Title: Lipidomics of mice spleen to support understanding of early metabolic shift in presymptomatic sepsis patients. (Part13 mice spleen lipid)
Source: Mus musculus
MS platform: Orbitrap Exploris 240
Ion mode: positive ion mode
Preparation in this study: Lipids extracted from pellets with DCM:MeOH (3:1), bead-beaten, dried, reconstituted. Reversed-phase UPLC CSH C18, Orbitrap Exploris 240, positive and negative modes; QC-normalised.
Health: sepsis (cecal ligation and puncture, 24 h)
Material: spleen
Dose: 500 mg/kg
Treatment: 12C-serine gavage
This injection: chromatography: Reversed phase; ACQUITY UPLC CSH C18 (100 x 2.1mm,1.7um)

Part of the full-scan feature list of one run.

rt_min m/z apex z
14.68 1220.343 8.2e5 -
14.68 361.224 6.9e5 -
14.68 360.608 5.6e5 -
14.69 1464.329 4.2e6 1
14.69 1484.441 4.2e6 1
14.69 1442.167 3.2e6 1
14.69 1463.328 2.7e6 -
14.69 1443.099 1.7e6 1
14.69 1407.362 1.5e6 1
14.69 355.070 1.5e6 1
14.69 359.029 1.4e6 -
14.69 1469.429 1.3e6 -
14.69 1331.456 5.7e5 -
14.69 360.859 5.5e5 -
14.69 361.108 5.5e5 2
14.69 283.175 5.4e5 -
14.69 629.196 4.4e5 -
14.70 1380.421 8.1e5 -
14.70 998.290 6.2e5 -
14.70 1456.416 4.8e5 1
14.71 1416.278 4.4e6 1
14.71 999.290 6.6e5 -
14.71 846.695 6.4e5 1
14.71 1193.261 5.1e5 -
14.72 1417.371 7.0e5 1
14.72 880.244 6.2e5 2
14.72 1251.332 5.0e5 -
14.73 1414.372 2.2e6 1
14.74 1201.411 1.8e6 1
14.74 1200.411 1.3e6 -
14.74 844.277 4.5e5 1
14.74 872.711 4.4e5 1
14.75 966.263 4.5e6 1
14.75 998.307 2.1e6 1
14.75 996.309 1.8e6 1
14.75 1172.378 5.7e5 1
14.75 1023.325 5.2e5 -
14.76 1064.427 1.1e6 1
14.76 1022.326 4.8e5 -
14.77 1473.339 3.0e6 1
